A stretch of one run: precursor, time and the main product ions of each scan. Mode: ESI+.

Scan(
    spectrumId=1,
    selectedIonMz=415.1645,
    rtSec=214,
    peaks={245.069: 100, 263.080: 88, 227.059: 60, 209.050: 20, 246.071: 10, 264.082: 10, 189.043: 7, 415.166: 7, 228.064: 6, 171.034: 5, 281.092: 5, 123.043: 4, 267.078: 3, 153.020: 3, 179.103: 3, 249.062: 3, 212.097: 3, 201.047: 3}
)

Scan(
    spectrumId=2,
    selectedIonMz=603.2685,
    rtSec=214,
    peaks={415.163: 100, 263.081: 74, 245.070: 47, 227.060: 33, 416.170: 18, 246.072: 6, 281.094: 6, 247.072: 4, 264.076: 3, 353.113: 3, 417.166: 3, 339.104: 3, 355.046: 3, 434.172: 3, 433.116: 3, 255.064: 3, 319.111: 3, 265.091: 3}
)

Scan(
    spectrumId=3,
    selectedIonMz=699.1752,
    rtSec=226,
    peaks={387.076: 100, 369.065: 40, 343.087: 18, 388.078: 16, 325.082: 10, 370.069: 8, 699.183: 8, 367.211: 7, 353.108: 6, 319.152: 6, 357.063: 6, 366.161: 5, 401.186: 5}
)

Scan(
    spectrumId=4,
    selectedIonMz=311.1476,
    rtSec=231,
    peaks={156.077: 100, 156.011: 35, 108.044: 32, 92.051: 15, 154.062: 13, 218.023: 13, 245.103: 12, 155.070: 7, 173.060: 6, 123.079: 5, 157.081: 4, 127.051: 4, 141.054: 4, 139.036: 3, 157.046: 3, 109.047: 3, 163.113: 3, 181.083: 3}
)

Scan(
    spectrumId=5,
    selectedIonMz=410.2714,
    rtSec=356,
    peaks={238.256: 100, 256.266: 22, 239.260: 12, 155.013: 9, 410.277: 6, 336.234: 5, 123.042: 5, 223.096: 4, 98.983: 3, 392.257: 3, 160.123: 2, 153.094: 2, 96.090: 2, 257.271: 2}
)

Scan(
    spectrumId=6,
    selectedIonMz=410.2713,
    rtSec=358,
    peaks={238.256: 100, 256.266: 25, 239.260: 14, 410.270: 5, 155.012: 5, 336.232: 4, 84.080: 3, 257.270: 3, 392.263: 2}
)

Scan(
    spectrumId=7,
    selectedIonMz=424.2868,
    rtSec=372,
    peaks={252.272: 100, 270.281: 26, 253.275: 14, 155.012: 7, 424.288: 6, 98.986: 4, 350.251: 4, 254.278: 4, 406.276: 3, 271.288: 3, 237.112: 3, 179.106: 2}
)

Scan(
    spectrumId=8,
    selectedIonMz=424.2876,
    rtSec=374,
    peaks={252.272: 100, 270.282: 20, 253.274: 14, 155.012: 7, 350.248: 6, 406.278: 5, 424.286: 4, 271.289: 4, 84.080: 4, 407.279: 3}
)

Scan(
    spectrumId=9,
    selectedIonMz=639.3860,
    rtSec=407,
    peaks={639.383: 100, 133.086: 10, 123.043: 8, 637.717: 7, 177.114: 6, 637.379: 6, 124.085: 5, 595.875: 4, 407.209: 4, 291.246: 4, 365.158: 4, 121.064: 3, 451.240: 3, 225.131: 3, 139.078: 3, 221.116: 3, 235.135: 3, 351.188: 3}
)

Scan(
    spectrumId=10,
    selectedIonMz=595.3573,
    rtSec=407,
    peaks={595.355: 100, 121.067: 13, 123.043: 13, 593.683: 13, 451.231: 12, 247.205: 11, 593.347: 11, 181.086: 10, 197.079: 10, 137.060: 10, 89.059: 8, 407.211: 8, 163.074: 8, 133.086: 7, 279.124: 6, 313.173: 6, 251.127: 6, 281.141: 6}
)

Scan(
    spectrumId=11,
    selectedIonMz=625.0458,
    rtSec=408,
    peaks={622.037: 100, 623.041: 20, 540.012: 13, 625.041: 11, 558.024: 4, 477.998: 4, 455.995: 3, 476.001: 3, 413.982: 3, 393.976: 3, 351.967: 2, 541.021: 2}
)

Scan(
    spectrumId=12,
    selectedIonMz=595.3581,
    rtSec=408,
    peaks={595.357: 100, 593.350: 10, 133.088: 10, 593.686: 9, 121.066: 7, 89.061: 6, 451.239: 5, 407.207: 4, 177.118: 4, 279.125: 4, 123.042: 4, 144.079: 4, 237.115: 4, 247.212: 4, 123.082: 3, 452.241: 3, 295.155: 3, 87.045: 3}
)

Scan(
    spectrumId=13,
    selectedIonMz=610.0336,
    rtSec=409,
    peaks={610.032: 100, 608.362: 7, 133.087: 6, 608.023: 5, 451.233: 5, 407.213: 5, 166.092: 5, 237.113: 4, 255.123: 4, 89.060: 4, 573.843: 4, 123.045: 4, 408.216: 4, 121.063: 4, 137.057: 4, 177.115: 3, 124.082: 3, 247.208: 3}
)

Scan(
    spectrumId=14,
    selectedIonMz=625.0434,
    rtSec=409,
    peaks={622.038: 100, 623.040: 20, 625.039: 19, 540.014: 12, 558.025: 5, 477.996: 4, 393.974: 4, 476.002: 3, 455.994: 3, 133.086: 2, 541.018: 2, 331.960: 2}
)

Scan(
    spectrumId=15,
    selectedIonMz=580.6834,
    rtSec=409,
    peaks={580.679: 100, 133.087: 13, 579.009: 11, 177.115: 11, 89.061: 10, 578.669: 9, 407.211: 7, 121.065: 6, 451.238: 6, 102.069: 4, 123.043: 4, 363.181: 4, 495.267: 4, 247.204: 4, 539.287: 3, 199.098: 3, 301.149: 3, 124.084: 3}
)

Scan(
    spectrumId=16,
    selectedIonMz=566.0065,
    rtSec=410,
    peaks={566.005: 100, 564.000: 16, 89.062: 14, 564.335: 14, 121.067: 11, 133.088: 10, 407.203: 9, 247.209: 8, 495.260: 7, 177.114: 6, 233.077: 6, 451.236: 6, 123.044: 6, 102.070: 4, 147.083: 4, 87.044: 4, 166.091: 4, 209.077: 4}
)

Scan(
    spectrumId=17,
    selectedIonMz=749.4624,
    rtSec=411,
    peaks={749.458: 100, 133.087: 5, 247.208: 3, 291.236: 3, 177.116: 3, 89.061: 3, 746.959: 2, 121.067: 2, 124.081: 1, 746.456: 1, 155.100: 1, 495.266: 1, 248.213: 1, 197.082: 1, 175.097: 1, 407.211: 1, 705.426: 1, 292.239: 1}
)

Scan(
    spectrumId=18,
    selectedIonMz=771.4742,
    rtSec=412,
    peaks={771.471: 100, 133.088: 6, 177.116: 3, 247.211: 3, 89.062: 3, 291.239: 2, 768.465: 2, 769.468: 1, 124.082: 1, 705.425: 1, 123.042: 1, 131.073: 1, 237.114: 1, 165.094: 1, 102.069: 1, 121.066: 1, 705.934: 1, 147.081: 1}
)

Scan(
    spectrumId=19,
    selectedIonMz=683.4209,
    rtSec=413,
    peaks={683.418: 100, 133.088: 4, 89.061: 2, 247.207: 2, 147.084: 2, 121.067: 2, 177.113: 2, 291.237: 1, 144.079: 1, 680.406: 1, 123.043: 1, 124.082: 1, 248.215: 1, 495.266: 1, 146.098: 1, 681.398: 1, 680.917: 1, 137.060: 1}
)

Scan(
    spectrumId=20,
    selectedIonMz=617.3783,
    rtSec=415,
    peaks={617.376: 100, 540.014: 10, 558.022: 4, 477.993: 3, 89.062: 3, 121.066: 3, 133.088: 3, 123.044: 3, 247.209: 2, 614.363: 2, 476.002: 2, 455.998: 2, 181.084: 2, 137.060: 1, 331.956: 1, 393.978: 1, 457.986: 1, 287.954: 1}
)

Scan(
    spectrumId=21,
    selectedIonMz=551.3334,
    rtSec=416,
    peaks={551.334: 100, 121.066: 5, 89.060: 5, 133.088: 4, 247.206: 3, 549.325: 3, 165.091: 3, 123.041: 3, 209.083: 3, 137.058: 3, 177.111: 2, 451.240: 2, 548.829: 2, 179.069: 2, 265.104: 2, 495.263: 2, 291.234: 2, 549.649: 2}
)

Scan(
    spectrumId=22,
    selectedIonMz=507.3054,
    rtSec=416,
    peaks={507.308: 100, 147.082: 5, 121.067: 5, 504.294: 4, 219.139: 4, 505.293: 4, 137.059: 4, 163.072: 3, 495.256: 3, 133.089: 3, 179.072: 3, 251.126: 3, 255.125: 3, 265.112: 3, 407.205: 3, 249.115: 3, 123.049: 3, 267.121: 3}
)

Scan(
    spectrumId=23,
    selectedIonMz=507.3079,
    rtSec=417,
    peaks={507.308: 100, 133.087: 9, 121.067: 7, 191.069: 6, 235.133: 5, 504.304: 5, 207.101: 5, 504.809: 5, 505.303: 5, 169.088: 4, 157.021: 4, 137.099: 4, 347.168: 4, 505.356: 4, 193.084: 4, 123.041: 4, 177.132: 4, 171.038: 4}
)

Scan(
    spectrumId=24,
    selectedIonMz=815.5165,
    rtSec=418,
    peaks={815.521: 100, 181.090: 1, 133.087: 1, 123.042: 1, 197.080: 1, 255.121: 1, 102.069: 1, 369.197: 1, 379.218: 1, 311.149: 1, 813.505: 1, 499.279: 1, 309.167: 1, 325.167: 1, 749.965: 1, 369.155: 1, 813.414: 1, 223.099: 1}
)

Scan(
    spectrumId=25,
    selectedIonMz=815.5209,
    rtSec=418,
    peaks={815.521: 100, 237.113: 1, 123.042: 1, 209.078: 1, 123.083: 1, 87.046: 1, 181.085: 1, 341.163: 1, 225.076: 1, 367.172: 1, 395.170: 1, 137.058: 1, 253.150: 1, 381.198: 1, 251.127: 1, 309.175: 1, 221.122: 1, 197.078: 1}
)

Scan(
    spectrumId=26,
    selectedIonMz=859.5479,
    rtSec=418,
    peaks={859.548: 100, 197.079: 3, 209.079: 2, 297.136: 1, 857.494: 1, 311.143: 1, 427.234: 1, 181.087: 1, 237.109: 1, 383.172: 1, 857.447: 1, 385.191: 1, 265.108: 1, 323.122: 1, 223.097: 1, 522.253: 1, 351.175: 1, 856.439: 1}
)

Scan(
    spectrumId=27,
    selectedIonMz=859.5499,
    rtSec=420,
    peaks={859.551: 100, 123.043: 5, 195.103: 3, 197.081: 2, 443.249: 2, 151.076: 2, 351.181: 2, 209.116: 2, 221.120: 2, 267.121: 2, 309.165: 2, 169.099: 1, 137.062: 1, 857.476: 1, 341.180: 1, 393.190: 1, 123.084: 1, 531.254: 1}
)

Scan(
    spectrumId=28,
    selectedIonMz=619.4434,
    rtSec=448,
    peaks={540.011: 100, 619.445: 73, 477.995: 34, 475.997: 22, 455.990: 22, 558.022: 21, 393.976: 14, 415.976: 12, 331.956: 10, 413.983: 9, 541.014: 8, 290.933: 8, 351.963: 8, 457.987: 5, 137.059: 5, 329.156: 5, 373.974: 5, 181.086: 5}
)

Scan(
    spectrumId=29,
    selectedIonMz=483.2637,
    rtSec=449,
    peaks={123.042: 100, 181.084: 90, 481.373: 74, 221.116: 39, 255.124: 35, 239.091: 34, 137.059: 32, 123.081: 31, 281.139: 29, 207.099: 27, 193.085: 27, 295.158: 26, 237.142: 25, 279.159: 23, 297.136: 22, 235.139: 22, 249.110: 21, 119.085: 21}
)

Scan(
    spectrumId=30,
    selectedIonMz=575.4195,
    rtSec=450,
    peaks={575.418: 100, 123.043: 12, 197.081: 11, 255.122: 9, 181.087: 9, 329.163: 8, 295.158: 7, 253.142: 7, 267.119: 6, 573.384: 6, 251.128: 6, 137.059: 5, 573.293: 5, 271.115: 5, 123.082: 5, 195.099: 4, 239.128: 4, 183.070: 4}
)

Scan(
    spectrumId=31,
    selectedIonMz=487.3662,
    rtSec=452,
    peaks={487.366: 100, 123.044: 9, 209.081: 6, 197.079: 6, 181.086: 5, 123.080: 4, 137.064: 4, 139.077: 4, 193.088: 3, 271.118: 3, 223.102: 3, 153.056: 3, 237.112: 3, 159.120: 2, 247.139: 2}
)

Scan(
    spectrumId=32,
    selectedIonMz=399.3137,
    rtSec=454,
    peaks={399.312: 100, 209.080: 22, 123.045: 22, 121.061: 12, 181.084: 10, 397.189: 9, 137.097: 9, 179.105: 9, 269.139: 9, 138.067: 8, 197.083: 8, 268.128: 8, 283.124: 7, 195.098: 7, 165.059: 7, 139.073: 7, 151.079: 7, 136.085: 7}
)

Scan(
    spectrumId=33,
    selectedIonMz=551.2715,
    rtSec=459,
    peaks={551.271: 100, 478.242: 20, 479.245: 8, 523.273: 5, 454.237: 4, 123.042: 3, 533.263: 3, 536.249: 3, 422.249: 2, 495.280: 2, 463.216: 2, 491.246: 2, 534.266: 2, 549.258: 2, 267.123: 1, 492.267: 1, 505.267: 1, 223.096: 1}
)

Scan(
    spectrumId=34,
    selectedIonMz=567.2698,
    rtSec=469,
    peaks={567.267: 100, 539.271: 26, 523.275: 25, 524.267: 12, 495.281: 12, 540.285: 9, 549.252: 7, 565.284: 6, 209.080: 6, 477.271: 6, 538.256: 5, 496.282: 5, 137.059: 4, 239.125: 4, 123.043: 4, 177.089: 4, 309.166: 4, 450.251: 4}
)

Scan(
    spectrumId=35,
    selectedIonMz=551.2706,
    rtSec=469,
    peaks={551.272: 100, 549.254: 65, 523.277: 18, 495.281: 9, 478.241: 9, 123.043: 6, 521.263: 6, 524.280: 6, 181.086: 4, 193.086: 4, 251.128: 4, 423.256: 4, 279.122: 4, 549.389: 4, 205.093: 3, 295.150: 3, 479.245: 3, 209.083: 3}
)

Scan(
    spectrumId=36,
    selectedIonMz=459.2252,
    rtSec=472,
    peaks={457.354: 100, 255.124: 14, 137.058: 12, 123.041: 11, 269.138: 10, 181.089: 9, 403.322: 8, 183.064: 7, 197.079: 7, 195.101: 7, 121.063: 7, 329.158: 5, 267.119: 5, 457.265: 5, 133.100: 5, 177.092: 5, 123.085: 4, 223.095: 4}
)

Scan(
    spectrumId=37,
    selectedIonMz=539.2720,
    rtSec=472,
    peaks={539.272: 100, 480.255: 3, 495.278: 3, 123.042: 3, 181.084: 3, 295.157: 2, 466.240: 2, 537.235: 2, 521.273: 2, 209.081: 2, 197.084: 2, 237.116: 2, 211.096: 2, 251.091: 2, 496.275: 1, 353.194: 1, 293.144: 1, 510.232: 1}
)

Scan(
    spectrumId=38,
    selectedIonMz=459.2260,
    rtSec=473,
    peaks={457.353: 100, 123.043: 21, 197.082: 14, 181.086: 12, 269.137: 10, 183.066: 9, 195.100: 8, 255.121: 8, 121.062: 8, 137.058: 7, 237.111: 6, 299.064: 6, 403.313: 6, 165.058: 5, 107.088: 5, 193.087: 5, 163.074: 5, 257.077: 5}
)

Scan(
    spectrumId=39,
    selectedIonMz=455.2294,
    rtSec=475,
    peaks={123.043: 100, 209.082: 73, 137.058: 55, 179.072: 46, 181.087: 44, 179.110: 41, 237.116: 37, 269.137: 37, 223.094: 33, 193.083: 31, 121.062: 30, 267.127: 30, 165.053: 29, 197.079: 24, 149.132: 24, 149.024: 23, 207.095: 22, 225.072: 22}
)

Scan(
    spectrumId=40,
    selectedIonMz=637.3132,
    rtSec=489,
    peaks={581.247: 100, 582.251: 37, 525.186: 31, 337.029: 29, 637.314: 25, 393.092: 24, 526.183: 12, 137.057: 10, 123.042: 9, 209.079: 8, 223.096: 8, 197.080: 7, 469.122: 7, 552.269: 6, 583.257: 6, 635.429: 6, 133.103: 5, 177.089: 5}
)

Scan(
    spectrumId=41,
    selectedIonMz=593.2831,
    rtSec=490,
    peaks={593.281: 100, 533.261: 18, 534.266: 11, 181.086: 5, 123.043: 5, 137.059: 3, 197.079: 3, 505.225: 3, 209.082: 3, 591.309: 3, 193.084: 3, 591.408: 3, 461.236: 3, 235.133: 3, 164.083: 3, 211.098: 2, 255.122: 2, 251.129: 2}
)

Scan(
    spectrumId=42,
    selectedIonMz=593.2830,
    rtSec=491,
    peaks={593.281: 100, 533.262: 21, 123.042: 7, 534.272: 6, 460.227: 4, 329.167: 4, 535.277: 3, 255.126: 3, 195.100: 3, 461.234: 3, 181.084: 3, 197.081: 3, 277.107: 3, 237.114: 2, 323.150: 2, 295.155: 2, 235.135: 2, 462.254: 2}
)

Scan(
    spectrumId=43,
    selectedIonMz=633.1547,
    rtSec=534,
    peaks={633.152: 100, 329.159: 29, 123.043: 22, 137.058: 16, 197.080: 16, 209.079: 13, 181.087: 11, 255.123: 10, 183.063: 10, 341.160: 9, 631.464: 9, 325.166: 9, 225.068: 8, 237.111: 8, 271.117: 8, 211.095: 8, 195.099: 8, 631.331: 7}
)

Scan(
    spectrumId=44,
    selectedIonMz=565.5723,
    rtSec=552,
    peaks={310.313: 100, 282.281: 84, 311.315: 27, 283.284: 21, 327.338: 20, 299.308: 19, 309.327: 17, 123.044: 15, 281.298: 14, 267.122: 9, 209.079: 9, 181.084: 8, 193.084: 7, 137.058: 7, 328.343: 7, 563.316: 6, 251.127: 6, 565.574: 5}
)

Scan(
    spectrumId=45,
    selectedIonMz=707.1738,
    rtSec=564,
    peaks={707.174: 100, 255.122: 19, 181.087: 19, 123.042: 18, 237.114: 18, 329.162: 13, 351.181: 12, 211.097: 12, 267.120: 12, 209.076: 11, 223.095: 11, 295.154: 9, 253.107: 9, 369.187: 9, 137.057: 9, 311.148: 9, 705.377: 9, 193.084: 8}
)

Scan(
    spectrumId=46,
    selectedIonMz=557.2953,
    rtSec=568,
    peaks={123.043: 100, 195.100: 55, 237.112: 55, 181.085: 53, 179.068: 37, 295.153: 37, 251.127: 35, 255.121: 33, 137.058: 33, 209.080: 27, 223.094: 27, 311.151: 25, 557.290: 25, 313.164: 24, 183.065: 24, 193.085: 23, 197.081: 23, 211.093: 20}
)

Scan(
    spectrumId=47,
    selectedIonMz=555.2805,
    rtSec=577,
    peaks={123.044: 100, 181.085: 73, 209.080: 45, 237.110: 41, 311.150: 36, 251.128: 36, 137.058: 34, 255.123: 33, 553.292: 31, 195.102: 31, 193.084: 30, 295.154: 28, 253.141: 27, 197.079: 26, 253.108: 25, 183.066: 25, 207.100: 25, 179.107: 25}
)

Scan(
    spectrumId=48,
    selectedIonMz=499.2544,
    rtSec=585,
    peaks={123.042: 100, 181.085: 56, 255.122: 53, 237.112: 48, 223.096: 38, 295.154: 38, 137.058: 37, 209.080: 34, 195.100: 31, 183.064: 30, 251.128: 29, 197.081: 28, 309.167: 27, 179.069: 25, 211.095: 23, 193.084: 21, 235.132: 20, 179.104: 20}
)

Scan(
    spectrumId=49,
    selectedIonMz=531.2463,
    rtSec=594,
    peaks={529.460: 100, 123.043: 61, 255.123: 28, 211.096: 26, 193.084: 20, 181.084: 18, 137.058: 18, 197.079: 18, 269.137: 15, 195.100: 14, 237.111: 14, 271.116: 13, 267.120: 13, 179.069: 12, 529.410: 11, 209.080: 11, 343.174: 10, 529.267: 10}
)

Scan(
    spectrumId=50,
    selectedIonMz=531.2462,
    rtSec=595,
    peaks={529.462: 100, 123.042: 78, 137.057: 34, 255.122: 34, 181.084: 33, 209.080: 32, 197.081: 30, 211.095: 28, 195.103: 26, 193.084: 24, 165.055: 22, 267.119: 20, 121.062: 18, 179.066: 17, 123.082: 15, 339.179: 15, 529.265: 15, 164.079: 14}
)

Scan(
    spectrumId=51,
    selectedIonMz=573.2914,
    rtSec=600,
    peaks={123.042: 100, 181.084: 50, 237.111: 46, 329.160: 43, 137.058: 35, 197.081: 32, 195.099: 32, 251.127: 29, 255.122: 28, 223.096: 25, 209.081: 24, 573.284: 23, 571.395: 22, 183.062: 22, 269.138: 21, 311.151: 19, 193.086: 19, 295.152: 19}
)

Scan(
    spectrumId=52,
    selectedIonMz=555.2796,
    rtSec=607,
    peaks={123.042: 100, 181.084: 83, 237.112: 60, 195.101: 45, 255.122: 41, 295.152: 40, 137.058: 40, 223.095: 40, 209.080: 39, 313.164: 37, 197.079: 35, 235.132: 33, 193.084: 33, 211.095: 33, 311.148: 33, 179.105: 32, 553.293: 31, 179.068: 29}
)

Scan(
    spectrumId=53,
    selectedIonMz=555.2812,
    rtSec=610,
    peaks={123.042: 100, 237.111: 56, 181.084: 52, 195.100: 42, 223.096: 33, 251.128: 33, 137.058: 29, 553.303: 29, 295.155: 29, 255.122: 27, 197.079: 27, 209.082: 27, 309.169: 26, 163.075: 24, 193.084: 24, 235.131: 23, 293.138: 22, 555.281: 21}
)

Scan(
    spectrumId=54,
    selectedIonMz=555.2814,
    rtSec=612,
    peaks={123.041: 100, 181.085: 83, 237.111: 69, 195.101: 62, 295.155: 48, 255.124: 37, 197.080: 36, 251.128: 36, 137.059: 35, 223.094: 34, 555.278: 34, 309.167: 33, 193.086: 33, 209.079: 32, 553.301: 31, 253.107: 29, 221.117: 24, 177.090: 24}
)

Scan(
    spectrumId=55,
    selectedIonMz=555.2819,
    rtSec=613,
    peaks={123.042: 100, 181.085: 74, 237.111: 62, 137.058: 61, 193.085: 47, 195.101: 43, 295.152: 41, 235.131: 40, 179.069: 38, 255.122: 38, 223.096: 37, 311.147: 37, 295.120: 36, 555.283: 34, 197.079: 34, 209.079: 32, 251.129: 32, 553.299: 30}
)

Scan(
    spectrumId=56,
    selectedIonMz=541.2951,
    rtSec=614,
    peaks={123.042: 100, 181.085: 66, 237.111: 63, 295.153: 53, 195.101: 47, 209.079: 46, 235.132: 34, 193.084: 33, 541.301: 32, 293.176: 30, 179.068: 30, 539.295: 30, 295.117: 29, 197.078: 28, 223.096: 28, 221.117: 27, 137.057: 26, 267.124: 25}
)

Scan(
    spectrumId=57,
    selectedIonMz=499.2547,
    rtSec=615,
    peaks={123.042: 100, 181.085: 70, 237.112: 65, 255.121: 44, 295.153: 43, 195.099: 41, 137.057: 37, 235.130: 33, 267.121: 33, 179.069: 32, 197.078: 31, 121.062: 31, 209.080: 29, 193.085: 29, 223.095: 26, 177.088: 25, 183.064: 25, 251.127: 24}
)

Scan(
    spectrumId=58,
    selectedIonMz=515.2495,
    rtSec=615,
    peaks={123.043: 100, 181.084: 78, 137.059: 54, 255.122: 52, 209.079: 52, 195.101: 40, 197.079: 40, 237.111: 35, 515.257: 30, 211.094: 28, 267.119: 27, 295.155: 27, 311.148: 27, 193.085: 26, 313.163: 25, 121.062: 24, 309.170: 24, 251.127: 24}
)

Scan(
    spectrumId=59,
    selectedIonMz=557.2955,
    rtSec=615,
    peaks={123.042: 100, 181.085: 66, 237.111: 59, 137.057: 55, 193.086: 41, 251.128: 38, 557.296: 37, 197.080: 36, 295.152: 32, 195.099: 31, 311.150: 31, 223.095: 31, 209.080: 29, 235.133: 28, 255.122: 28, 283.119: 27, 221.116: 26, 555.275: 25}
)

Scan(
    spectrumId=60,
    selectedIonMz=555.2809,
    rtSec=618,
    peaks={123.042: 100, 237.111: 66, 181.085: 62, 251.126: 44, 137.058: 41, 223.096: 40, 179.068: 38, 295.153: 35, 197.081: 33, 255.122: 33, 195.101: 33, 553.299: 32, 193.086: 29, 209.080: 29, 235.133: 28, 309.135: 26, 121.062: 24, 277.144: 23}
)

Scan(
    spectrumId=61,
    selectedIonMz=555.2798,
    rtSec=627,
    peaks={123.043: 100, 181.085: 86, 237.112: 70, 295.154: 58, 209.081: 48, 193.085: 47, 195.101: 46, 311.149: 44, 137.058: 44, 555.279: 41, 255.122: 39, 309.134: 35, 197.081: 35, 223.094: 35, 251.127: 34, 293.137: 32, 183.065: 30, 309.173: 30}
)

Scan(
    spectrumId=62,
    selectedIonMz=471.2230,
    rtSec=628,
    peaks={123.041: 100, 209.080: 77, 197.081: 45, 181.086: 45, 223.096: 33, 237.111: 32, 195.101: 25, 255.122: 25, 193.084: 23, 469.312: 22, 267.121: 21, 211.095: 20, 471.224: 20, 283.116: 20, 469.247: 19, 121.063: 19, 325.164: 18, 183.063: 17}
)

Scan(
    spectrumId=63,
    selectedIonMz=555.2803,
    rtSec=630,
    peaks={123.042: 100, 181.084: 86, 237.110: 60, 137.058: 47, 255.119: 44, 195.100: 40, 193.084: 39, 267.123: 34, 311.148: 33, 177.090: 31, 209.080: 31, 165.053: 29, 197.079: 28, 251.126: 28, 295.152: 28, 183.062: 27, 223.095: 27, 235.131: 27}
)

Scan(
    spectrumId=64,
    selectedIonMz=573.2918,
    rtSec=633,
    peaks={123.042: 100, 571.509: 58, 197.078: 53, 195.100: 50, 181.085: 49, 237.113: 39, 255.120: 39, 137.058: 39, 193.085: 32, 183.064: 29, 223.094: 28, 209.081: 26, 329.159: 26, 267.122: 25, 295.153: 23, 309.169: 21, 251.127: 20, 313.166: 20}
)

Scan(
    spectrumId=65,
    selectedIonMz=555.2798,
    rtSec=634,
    peaks={123.043: 100, 181.084: 83, 237.109: 75, 195.100: 59, 193.085: 49, 223.095: 48, 197.079: 44, 295.153: 42, 251.127: 41, 179.069: 37, 235.134: 35, 553.293: 35, 209.080: 33, 311.150: 33, 137.059: 31, 221.116: 28, 179.106: 27, 255.121: 25}
)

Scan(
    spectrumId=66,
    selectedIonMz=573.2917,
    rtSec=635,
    peaks={123.043: 100, 197.080: 78, 255.121: 73, 181.085: 60, 195.101: 59, 329.160: 56, 137.058: 53, 237.111: 44, 295.154: 40, 571.503: 36, 313.165: 33, 211.097: 32, 209.079: 31, 267.121: 31, 573.289: 30, 223.097: 29, 311.149: 29, 271.116: 28}
)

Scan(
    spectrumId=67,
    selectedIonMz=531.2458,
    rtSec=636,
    peaks={123.042: 100, 197.080: 79, 255.122: 79, 137.058: 69, 209.081: 41, 195.099: 41, 193.084: 35, 267.123: 35, 181.083: 35, 237.110: 33, 529.428: 28, 529.266: 28, 251.127: 27, 295.152: 27, 223.095: 26, 283.117: 21, 211.096: 19, 183.066: 17}
)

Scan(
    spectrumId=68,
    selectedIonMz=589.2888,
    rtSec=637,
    peaks={123.042: 100, 329.159: 85, 181.084: 76, 137.057: 58, 255.122: 56, 237.111: 52, 197.079: 48, 195.098: 48, 211.095: 44, 209.080: 42, 269.137: 38, 271.119: 30, 251.126: 29, 587.302: 28, 283.116: 28, 193.087: 28, 587.417: 27, 587.547: 26}
)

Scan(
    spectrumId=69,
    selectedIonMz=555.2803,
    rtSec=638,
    peaks={123.042: 100, 181.085: 73, 237.113: 62, 251.127: 52, 295.153: 50, 137.058: 48, 311.150: 41, 553.295: 41, 195.101: 40, 209.079: 40, 197.080: 37, 267.122: 34, 555.286: 34, 223.095: 32, 193.083: 28, 309.169: 28, 255.122: 25, 293.174: 23}
)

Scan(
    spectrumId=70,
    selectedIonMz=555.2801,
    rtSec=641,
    peaks={123.042: 100, 181.085: 62, 237.111: 58, 137.059: 50, 195.100: 44, 295.156: 42, 193.084: 40, 251.124: 39, 209.079: 37, 555.286: 34, 177.089: 33, 311.148: 31, 197.079: 30, 553.293: 30, 255.121: 28, 223.095: 28, 179.070: 27, 253.111: 26}
)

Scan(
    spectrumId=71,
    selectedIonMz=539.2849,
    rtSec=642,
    peaks={123.043: 100, 237.111: 90, 181.084: 75, 295.153: 64, 195.100: 56, 251.126: 53, 193.084: 45, 137.058: 45, 223.097: 44, 209.080: 43, 253.108: 41, 177.089: 37, 537.273: 34, 163.073: 33, 537.344: 31, 255.126: 30, 197.078: 29, 279.158: 29}
)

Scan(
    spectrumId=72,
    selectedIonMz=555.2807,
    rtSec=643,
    peaks={123.042: 100, 181.084: 99, 237.111: 97, 137.058: 64, 295.153: 63, 251.127: 50, 193.085: 50, 195.100: 46, 197.079: 46, 121.063: 38, 279.125: 37, 255.121: 37, 235.131: 36, 553.302: 34, 221.118: 34, 311.148: 33, 223.095: 32, 553.262: 32}
)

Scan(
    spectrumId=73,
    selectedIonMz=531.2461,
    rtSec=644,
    peaks={123.042: 100, 255.121: 81, 197.080: 81, 181.086: 62, 137.058: 56, 209.079: 52, 195.101: 45, 267.125: 41, 529.430: 35, 179.070: 31, 251.128: 31, 529.271: 28, 237.111: 28, 253.107: 28, 183.064: 28, 223.097: 24, 211.097: 22, 221.115: 22}
)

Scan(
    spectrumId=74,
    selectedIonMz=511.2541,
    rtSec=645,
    peaks={123.043: 100, 209.080: 57, 251.125: 52, 237.111: 48, 267.122: 47, 509.272: 46, 197.078: 46, 137.057: 45, 181.084: 45, 295.152: 43, 195.100: 38, 509.304: 35, 511.256: 29, 193.085: 28, 223.093: 28, 121.062: 27, 253.106: 26, 163.073: 26}
)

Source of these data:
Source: Ceratotherium simum simum
MS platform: maXis
Preparation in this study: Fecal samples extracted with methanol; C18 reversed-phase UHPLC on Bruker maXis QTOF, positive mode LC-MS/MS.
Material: feces
Extract: methanol
Method: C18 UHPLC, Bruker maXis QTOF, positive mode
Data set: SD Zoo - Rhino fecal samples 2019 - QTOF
